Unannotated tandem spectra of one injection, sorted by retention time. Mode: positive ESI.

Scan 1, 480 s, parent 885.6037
mass=123.044;height=6
mass=234.198;height=6
mass=885.602;height=999

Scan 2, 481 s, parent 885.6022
mass=97.066;height=6
mass=123.043;height=9
mass=165.091;height=6
mass=197.080;height=8
mass=209.081;height=7
mass=233.193;height=6
mass=277.220;height=6
mass=882.659;height=5
mass=885.602;height=999

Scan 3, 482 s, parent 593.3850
mass=233.191;height=59
mass=279.121;height=60
mass=295.121;height=42
mass=407.211;height=42
mass=411.369;height=238
mass=412.369;height=70
mass=451.238;height=44
mass=590.430;height=59
mass=591.383;height=56
mass=593.385;height=999

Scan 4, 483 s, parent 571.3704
mass=121.067;height=51
mass=123.043;height=51
mass=233.192;height=42
mass=277.216;height=29
mass=363.183;height=28
mass=407.208;height=45
mass=451.234;height=65
mass=495.266;height=47
mass=569.398;height=36
mass=571.370;height=999

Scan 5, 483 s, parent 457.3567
mass=121.062;height=51
mass=123.043;height=115
mass=123.081;height=45
mass=137.059;height=60
mass=181.086;height=62
mass=195.100;height=57
mass=255.128;height=58
mass=269.135;height=37
mass=329.163;height=41
mass=457.355;height=999

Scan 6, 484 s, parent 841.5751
mass=123.043;height=12
mass=137.058;height=8
mass=163.075;height=6
mass=197.080;height=7
mass=211.100;height=8
mass=269.135;height=7
mass=277.222;height=7
mass=278.220;height=6
mass=839.489;height=6
mass=841.575;height=999

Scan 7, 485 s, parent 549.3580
mass=121.066;height=45
mass=123.043;height=42
mass=123.082;height=28
mass=363.181;height=39
mass=407.209;height=51
mass=451.233;height=36
mass=495.261;height=28
mass=546.350;height=29
mass=546.423;height=34
mass=549.358;height=999

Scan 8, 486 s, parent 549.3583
mass=123.044;height=99
mass=147.084;height=56
mass=197.079;height=44
mass=211.099;height=56
mass=407.209;height=44
mass=451.237;height=70
mass=546.347;height=51
mass=546.408;height=43
mass=547.368;height=55
mass=549.358;height=999

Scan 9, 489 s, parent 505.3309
mass=109.103;height=56
mass=121.066;height=155
mass=123.042;height=99
mass=209.085;height=73
mass=407.209;height=79
mass=451.240;height=122
mass=463.315;height=39
mass=502.318;height=42
mass=503.398;height=48
mass=505.330;height=999

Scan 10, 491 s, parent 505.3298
mass=95.086;height=71
mass=121.103;height=96
mass=179.107;height=60
mass=281.108;height=58
mass=363.183;height=85
mass=407.212;height=58
mass=451.238;height=172
mass=503.331;height=58
mass=503.403;height=64
mass=505.328;height=999

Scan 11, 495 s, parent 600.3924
mass=123.043;height=249
mass=123.082;height=85
mass=137.059;height=90
mass=163.078;height=118
mass=165.090;height=87
mass=181.084;height=75
mass=211.095;height=81
mass=237.112;height=125
mass=283.116;height=95
mass=600.391;height=999

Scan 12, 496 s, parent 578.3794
mass=165.094;height=48
mass=181.086;height=79
mass=195.101;height=64
mass=197.081;height=44
mass=337.111;height=51
mass=363.184;height=40
mass=407.206;height=79
mass=451.239;height=41
mass=575.379;height=62
mass=578.378;height=999

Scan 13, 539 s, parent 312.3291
mass=60.047;height=71
mass=71.088;height=59
mass=85.105;height=51
mass=105.036;height=126
mass=123.044;height=107
mass=123.082;height=49
mass=149.060;height=307
mass=181.083;height=80
mass=310.313;height=518
mass=312.329;height=999

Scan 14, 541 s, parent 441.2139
mass=123.042;height=159
mass=133.101;height=68
mass=137.058;height=63
mass=149.096;height=69
mass=165.055;height=63
mass=181.086;height=118
mass=193.085;height=75
mass=233.153;height=92
mass=237.112;height=84
mass=439.360;height=999

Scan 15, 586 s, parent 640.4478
mass=123.042;height=139
mass=173.154;height=65
mass=179.069;height=59
mass=181.086;height=60
mass=195.101;height=68
mass=197.078;height=73
mass=209.080;height=94
mass=237.110;height=102
mass=255.122;height=59
mass=640.448;height=999

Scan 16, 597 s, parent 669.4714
mass=123.042;height=75
mass=137.058;height=57
mass=173.153;height=45
mass=181.085;height=48
mass=193.084;height=55
mass=209.082;height=51
mass=251.128;height=41
mass=329.159;height=48
mass=667.401;height=42
mass=669.473;height=999

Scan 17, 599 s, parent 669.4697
mass=123.042;height=223
mass=137.058;height=178
mass=181.084;height=112
mass=195.097;height=92
mass=209.080;height=97
mass=237.111;height=105
mass=253.105;height=92
mass=255.123;height=112
mass=667.401;height=86
mass=669.471;height=999

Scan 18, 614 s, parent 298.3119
mass=60.046;height=111
mass=97.065;height=96
mass=102.096;height=96
mass=109.064;height=93
mass=111.047;height=69
mass=116.107;height=72
mass=121.101;height=68
mass=123.081;height=104
mass=137.096;height=132
mass=298.313;height=999

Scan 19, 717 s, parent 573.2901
mass=123.042;height=999
mass=137.057;height=353
mass=181.084;height=572
mass=197.077;height=484
mass=209.079;height=276
mass=211.093;height=235
mass=237.109;height=322
mass=251.126;height=207
mass=255.120;height=340
mass=571.499;height=200

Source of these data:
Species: Homo sapiens
Acquired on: maXis
Material: infant stool
Method: C18 RP-UHPLC, positive mode, Bruker maXis
Clinical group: preterm infant
Title: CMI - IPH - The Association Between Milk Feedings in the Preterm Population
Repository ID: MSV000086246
